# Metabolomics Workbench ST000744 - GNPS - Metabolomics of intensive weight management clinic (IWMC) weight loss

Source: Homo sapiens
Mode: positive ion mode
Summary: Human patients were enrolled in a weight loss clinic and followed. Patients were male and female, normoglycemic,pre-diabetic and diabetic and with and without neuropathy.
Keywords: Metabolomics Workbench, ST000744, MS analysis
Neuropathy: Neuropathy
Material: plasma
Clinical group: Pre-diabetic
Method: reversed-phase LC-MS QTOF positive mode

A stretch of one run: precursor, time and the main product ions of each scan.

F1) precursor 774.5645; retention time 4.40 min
<MZ>774.5627 756.5583 184.0732</MZ>
<RelativeIntensity>100.0 36.8 12.1</RelativeIntensity>

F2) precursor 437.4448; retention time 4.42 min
<MZ>377.1301 437.4485 88.1117 261.0431 350.3371 419.3944 217.0510 378.1263 420.3171 256.9670 235.0673 225.1514 350.3575</MZ>
<RelativeIntensity>100.0 32.8 28.1 27.7 13.4 13.2 12.4 7.3 5.7 4.3 4.1 3.7 3.5</RelativeIntensity>

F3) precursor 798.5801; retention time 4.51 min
<MZ>391.2836 798.5720 780.5569 149.0218 184.0735 279.1600 167.0331 408.3115</MZ>
<RelativeIntensity>100.0 96.5 49.4 14.2 11.7 8.2 5.3 3.7</RelativeIntensity>

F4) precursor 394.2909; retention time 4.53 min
<MZ>394.2968 151.0300 150.0276 149.0250 109.1001 152.0321 169.0390 110.1046 116.1416 67.0556 282.1666 281.1746 377.3266 359.2557 113.1397 170.0393 263.1671 81.0740 168.0389 85.0654 195.1196 116.1569 88.1104 167.0374 71.0942 68.0593 116.1105 85.1045</MZ>
<RelativeIntensity>100.0 55.7 50.6 41.7 28.6 23.8 12.2 12.1 11.6 10.7 7.9 7.8 5.5 5.3 5.0 4.9 4.6 4.2 3.6 3.5 3.3 3.0 2.6 2.4 2.4 2.3 2.0 1.7</RelativeIntensity>

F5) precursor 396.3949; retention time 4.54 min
<MZ>396.3957 59.0625 338.3491 379.3073 379.2400 118.1216 88.1137 321.3184 112.0800 111.1198</MZ>
<RelativeIntensity>100.0 79.8 12.4 8.2 4.9 4.1 3.2 3.0 2.7 2.7</RelativeIntensity>

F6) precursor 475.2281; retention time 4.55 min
<MZ>419.1662 475.2294 418.1638 417.1602 363.1045 147.0194 362.1004 361.0970 148.0226</MZ>
<RelativeIntensity>100.0 75.3 30.2 9.7 7.0 6.9 4.3 3.4 3.1</RelativeIntensity>

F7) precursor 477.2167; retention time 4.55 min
<MZ>417.1608 335.1781 361.0979 279.1149 271.2055 305.0345 223.0518 215.1433 477.2162 243.1752 213.1641</MZ>
<RelativeIntensity>100.0 60.6 44.5 32.0 20.9 17.6 17.4 12.3 10.5 4.8 4.4</RelativeIntensity>

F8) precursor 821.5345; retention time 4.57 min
<MZ>786.5090 350.1709 568.3400 603.3367 219.1709 384.1636 431.2446 512.2846 602.3285 219.1798 702.4346 184.0724 804.4884 804.5259 185.0834 385.1394 761.4731 702.3897 699.3630 614.3937 603.3179 201.1623 413.2741 804.5004 786.4615 439.1356 431.3815 758.5101</MZ>
<RelativeIntensity>100.0 37.1 34.4 29.6 15.5 14.0 13.5 9.7 8.2 8.0 7.6 7.3 6.7 6.7 5.8 5.6 5.2 5.0 5.0 4.7 4.7 4.3 4.2 4.0 4.0 4.0 3.9 3.9</RelativeIntensity>

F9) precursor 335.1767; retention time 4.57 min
<MZ>335.1762 271.2035 279.1157 223.0535 243.1775 215.1437 231.1766 193.0436 269.1893 159.0818 149.0227 57.0714 277.1416 213.1593 205.0441 283.1385 241.1548 197.1314 173.0977 239.0748 143.0837 187.0315 184.1262 305.1659 169.1054 144.0544 141.0689 256.9644</MZ>
<RelativeIntensity>100.0 24.9 15.2 13.4 12.8 7.8 6.1 5.9 5.5 5.0 4.8 4.5 4.3 4.0 3.7 3.4 2.2 2.0 1.9 1.8 1.7 1.6 1.5 1.5 1.5 1.4 1.4 1.3</RelativeIntensity>

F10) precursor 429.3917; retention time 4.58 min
<MZ>411.3854 109.1011 393.3759 127.1111 67.0555 165.0877 267.2718 59.0623</MZ>
<RelativeIntensity>100.0 64.7 47.2 16.0 7.7 7.3 6.6 4.2</RelativeIntensity>

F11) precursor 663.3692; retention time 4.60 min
<MZ>663.3737 184.0710 184.0808 551.3211 59.0629 185.0790 509.1758 605.3288 621.3323 622.3239 495.2659 186.0794 453.1257 621.3103 399.1655 565.2641 369.3631 605.2894 605.3440 603.2251 603.4053 621.2814</MZ>
<RelativeIntensity>100.0 5.8 3.2 3.0 2.9 2.9 2.8 2.5 2.2 1.9 1.5 1.5 1.4 1.2 1.1 1.0 0.8 0.7 0.7 0.7 0.7 0.5</RelativeIntensity>

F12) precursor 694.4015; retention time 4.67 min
<MZ>694.3996 579.5350 74.0975 621.3155 184.0738 509.1808 622.3106 692.2097</MZ>
<RelativeIntensity>100.0 14.4 10.2 4.0 0.8 0.8 0.7 0.6</RelativeIntensity>

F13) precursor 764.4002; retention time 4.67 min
<MZ>621.3128 663.3281 143.1539 704.3047 509.1866 565.2499 579.5284 144.1107 306.2793 144.1553</MZ>
<RelativeIntensity>100.0 18.1 14.5 14.2 9.3 8.2 6.0 5.0 4.9 3.2</RelativeIntensity>

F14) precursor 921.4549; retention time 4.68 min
<MZ>643.2938 921.4460 301.1418</MZ>
<RelativeIntensity>100.0 71.9 15.0</RelativeIntensity>

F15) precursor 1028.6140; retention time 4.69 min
<MZ>621.3120 638.3368 1028.6221 565.2499 509.1844</MZ>
<RelativeIntensity>100.0 39.9 13.6 7.2 4.0</RelativeIntensity>

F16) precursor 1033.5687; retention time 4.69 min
<MZ>1033.5726 643.2943 413.2680</MZ>
<RelativeIntensity>100.0 76.5 40.0</RelativeIntensity>

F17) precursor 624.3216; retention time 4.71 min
<MZ>624.3218 512.1927 568.2596 511.1917 567.2558 455.1289 456.1310 510.1902 280.1178 336.1828 337.1831 281.1200 223.0513 272.2085 224.0561 279.1167 435.1648 225.0577 338.1875 282.1222 335.1803 400.0734 273.2122 216.1461 453.1249 271.2038 436.1669 399.0646</MZ>
<RelativeIntensity>100.0 15.6 14.6 9.6 4.2 3.3 2.6 2.1 1.6 1.6 1.5 1.4 1.4 1.3 1.2 1.2 1.1 1.0 0.8 0.8 0.7 0.7 0.7 0.6 0.6 0.6 0.6 0.5</RelativeIntensity>

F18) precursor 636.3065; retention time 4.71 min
<MZ>621.3226 565.2632 619.2974 337.1581 621.2800</MZ>
<RelativeIntensity>100.0 27.4 26.1 11.5 10.4</RelativeIntensity>

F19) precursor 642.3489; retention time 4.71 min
<MZ>625.3254 642.3495 569.2651 513.1960 512.1965 624.3201 568.2575 511.1980</MZ>
<RelativeIntensity>100.0 22.4 10.5 10.2 9.1 5.5 5.1 3.0</RelativeIntensity>

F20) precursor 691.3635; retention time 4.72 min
<MZ>691.3685 71.0613 184.0724 413.2653 301.1473 673.5477 640.7947 631.3752 661.4413 661.4105 86.0930</MZ>
<RelativeIntensity>100.0 15.9 15.9 6.2 1.8 1.1 1.0 1.0 0.8 0.6 0.6</RelativeIntensity>

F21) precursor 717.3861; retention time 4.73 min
<MZ>717.3809 184.0744 97.0759 555.5201</MZ>
<RelativeIntensity>100.0 28.5 22.4 1.4</RelativeIntensity>

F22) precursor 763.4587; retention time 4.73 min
<MZ>763.4569 143.1541 703.3061 143.1166 643.2882 621.3058 184.0693 721.3002 722.2383 481.3602 643.3171 142.1309 745.5972</MZ>
<RelativeIntensity>100.0 89.8 51.0 15.7 9.7 9.5 5.3 5.1 4.0 4.0 3.8 3.7 2.7</RelativeIntensity>

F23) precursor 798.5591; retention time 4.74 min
<MZ>798.5667 780.5568 184.0740 391.2922 780.6146 718.6057 556.5309 622.3182 770.5143 718.5720</MZ>
<RelativeIntensity>100.0 30.9 12.7 2.7 1.9 1.6 1.4 1.3 1.3 1.2</RelativeIntensity>

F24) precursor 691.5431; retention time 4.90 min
<MZ>413.2672 691.5398 301.1424 184.0724</MZ>
<RelativeIntensity>100.0 51.1 28.7 11.6</RelativeIntensity>

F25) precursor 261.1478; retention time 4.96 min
<MZ>98.9736 99.9787 98.9806 160.0092 160.0396 54.9905 219.0809</MZ>
<RelativeIntensity>100.0 44.5 33.5 27.4 27.4 9.6 6.4</RelativeIntensity>

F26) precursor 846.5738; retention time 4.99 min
<MZ>846.5804 828.5838 184.0717 504.4762 456.3177 413.2753 248.2352 414.2799 455.3109 455.3343 504.5063 786.4180 486.4716 413.2518 575.5285 414.2572 843.9717 59.0609 787.4612</MZ>
<RelativeIntensity>100.0 22.8 13.6 13.2 8.2 5.8 4.7 4.2 4.1 3.5 3.1 3.1 2.4 2.2 2.0 1.7 1.6 0.8 0.8</RelativeIntensity>

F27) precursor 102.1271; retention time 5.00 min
<MZ>60.0468 102.1277 60.0831</MZ>
<RelativeIntensity>100.0 82.3 20.1</RelativeIntensity>

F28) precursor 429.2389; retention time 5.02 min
<MZ>429.2437 165.0907 205.1206 412.3704 59.0623 137.0939 102.1285</MZ>
<RelativeIntensity>100.0 34.2 3.0 2.5 1.8 1.6 1.5</RelativeIntensity>

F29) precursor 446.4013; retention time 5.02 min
<MZ>428.3921 165.0914 429.3662 429.3849 139.0753 308.3055 405.3237 411.3588 203.1318 83.0854 429.2917 133.0652 140.0807</MZ>
<RelativeIntensity>100.0 39.3 12.3 7.6 6.9 6.5 4.8 4.1 3.8 3.7 3.5 3.3 3.1</RelativeIntensity>

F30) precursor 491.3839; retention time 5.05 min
<MZ>491.3850 59.0621 101.1095 100.1129 101.0759 474.3322 474.3506</MZ>
<RelativeIntensity>100.0 38.8 11.7 4.9 3.7 3.4 3.4</RelativeIntensity>

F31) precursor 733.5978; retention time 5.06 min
<MZ>675.5464 184.0733 733.5997</MZ>
<RelativeIntensity>100.0 24.1 17.1</RelativeIntensity>

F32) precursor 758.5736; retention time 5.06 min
<MZ>758.5663 698.5302 184.0728 700.4969 639.4581 515.4598 697.5259 706.5170 700.5569</MZ>
<RelativeIntensity>100.0 39.8 12.2 3.9 3.7 2.1 1.9 1.7 1.5</RelativeIntensity>

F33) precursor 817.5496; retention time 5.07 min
<MZ>817.5544 688.3965 632.3359 744.4530 576.2725 219.1739 757.5444 759.5848 713.4951 800.5389 163.1116 470.2283 731.4992 526.3082 364.1841 526.2872</MZ>
<RelativeIntensity>100.0 51.8 20.2 16.5 13.0 7.6 6.3 6.2 5.3 5.2 4.6 2.9 2.0 2.0 1.8 1.6</RelativeIntensity>

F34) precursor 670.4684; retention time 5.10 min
<MZ>653.4461 670.4728 519.3694 385.2968 501.3586 239.2337 119.0872 653.5137 635.5306 653.3782 239.2524</MZ>
<RelativeIntensity>100.0 71.6 53.2 33.5 23.7 10.3 9.2 5.4 5.4 4.2 3.0</RelativeIntensity>

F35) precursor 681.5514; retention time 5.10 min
<MZ>681.5531 622.4772 498.4854 621.3111 468.4839 509.1935 565.2423 474.4693 492.4918</MZ>
<RelativeIntensity>100.0 27.3 12.9 7.3 1.9 1.5 1.4 1.1 0.9</RelativeIntensity>

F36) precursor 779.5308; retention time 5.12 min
<MZ>779.5316 697.5252 638.4588 514.4603 184.0750</MZ>
<RelativeIntensity>100.0 78.9 20.9 9.1 2.9</RelativeIntensity>

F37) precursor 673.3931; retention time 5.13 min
<MZ>184.0679 673.3857 655.5436 236.2426 493.4636</MZ>
<RelativeIntensity>100.0 70.4 69.5 16.7 16.1</RelativeIntensity>

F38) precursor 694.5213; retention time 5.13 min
<MZ>694.5156 579.5390 492.4837 664.9774 474.4678 654.4203 448.7829 280.2647 692.3057 628.3901 416.2767</MZ>
<RelativeIntensity>100.0 32.3 5.2 5.0 4.8 3.1 1.6 1.5 1.2 1.2 1.0</RelativeIntensity>

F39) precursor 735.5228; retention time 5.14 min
<MZ>677.5488 184.0731 676.5538 705.5101 697.5305 185.0750 638.4579 552.4832</MZ>
<RelativeIntensity>100.0 17.4 12.7 7.7 6.2 4.6 4.1 3.2</RelativeIntensity>

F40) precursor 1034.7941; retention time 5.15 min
<MZ>697.5286 1034.7990 638.4565 698.5417 639.4507 643.3052 514.4598</MZ>
<RelativeIntensity>100.0 73.2 17.1 10.5 3.6 3.3 3.2</RelativeIntensity>

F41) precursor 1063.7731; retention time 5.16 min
<MZ>697.5235 1063.7828 698.5380 514.4531 1003.7399 698.5013 723.5205 1034.0690 638.4299 699.5705 1003.6348 756.5117 638.4831</MZ>
<RelativeIntensity>100.0 83.9 16.4 16.2 12.1 7.8 6.8 5.5 5.4 4.5 4.0 3.5 3.2</RelativeIntensity>

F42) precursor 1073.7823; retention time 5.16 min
<MZ>1073.7759 697.5266 698.5308 713.5229 969.4867 638.4642 969.4517 638.4394 1043.9004 104.1052 837.5159 723.5338 699.5331 698.5010 697.4878 675.5291</MZ>
<RelativeIntensity>100.0 60.1 22.8 16.6 9.7 9.4 4.4 3.9 3.0 2.9 2.7 2.5 2.5 2.5 2.1 2.0</RelativeIntensity>

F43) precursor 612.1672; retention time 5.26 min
<MZ>355.0703 281.0505 612.1747 297.0833 223.0615 207.0297 595.3384 371.1124 595.1417 373.0757 267.0021 595.1628 595.3109 248.9932 299.0797 191.0054 595.1261</MZ>
<RelativeIntensity>100.0 86.1 73.8 70.0 30.4 18.2 18.0 17.9 14.6 11.2 6.3 4.7 4.7 4.6 4.4 3.5 3.1</RelativeIntensity>

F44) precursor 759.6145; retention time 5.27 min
<MZ>701.5621 184.0727 759.6146</MZ>
<RelativeIntensity>100.0 22.8 20.2</RelativeIntensity>

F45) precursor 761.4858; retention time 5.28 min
<MZ>703.5673 184.0734 702.5627 723.5432 219.1738 731.5285 185.0746</MZ>
<RelativeIntensity>100.0 16.6 12.6 8.1 7.3 5.9 4.7</RelativeIntensity>

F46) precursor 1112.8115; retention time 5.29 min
<MZ>1112.8213 723.5468 724.5534 1081.7943 1082.3085 725.5571 800.5176 701.5504 1082.8005 664.4908 1052.2793 740.4995 1081.8455 665.4946</MZ>
<RelativeIntensity>100.0 63.9 27.3 12.2 8.4 7.1 4.9 4.6 4.2 3.6 3.3 3.2 2.7 2.3</RelativeIntensity>

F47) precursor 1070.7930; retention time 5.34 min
<MZ>723.5466 724.5505 720.5359 621.3505 720.5689 680.3850 739.5519 664.4620 1050.3961 812.0670 665.4705 842.6278 721.0284 711.5282 700.5659 679.4041 679.4472 1008.9434 665.4822 812.0971 724.5963 1050.3251 1010.5200 1010.5457 908.3631 716.5292 540.4834</MZ>
<RelativeIntensity>100.0 92.9 66.9 31.1 21.5 20.9 19.4 16.6 15.1 12.7 10.3 10.3 9.6 9.5 9.4 9.3 9.3 8.5 8.0 7.6 7.2 5.8 5.7 5.7 5.4 4.8 4.1</RelativeIntensity>

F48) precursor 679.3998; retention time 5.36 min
<MZ>679.3947 184.0727 621.3490 59.0625 185.0769 186.0761</MZ>
<RelativeIntensity>100.0 13.0 4.8 4.8 4.0 2.0</RelativeIntensity>

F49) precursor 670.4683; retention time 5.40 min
<MZ>653.4448 670.4719 119.0857 533.3815 519.3697 413.3298</MZ>
<RelativeIntensity>100.0 54.6 18.4 6.3 3.9 3.4</RelativeIntensity>

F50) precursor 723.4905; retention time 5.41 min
<MZ>664.4720 540.4783</MZ>
<RelativeIntensity>100.0 64.4</RelativeIntensity>

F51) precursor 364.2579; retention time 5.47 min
<MZ>364.2618 355.2510 162.9445 250.2523 86.0988 294.2060 222.0222 347.3331 252.1618 104.1068 329.2479 184.0684 69.0346 86.0720</MZ>
<RelativeIntensity>100.0 27.0 24.3 9.2 5.5 5.0 4.9 4.1 2.3 2.2 2.0 2.0 1.8 1.7</RelativeIntensity>
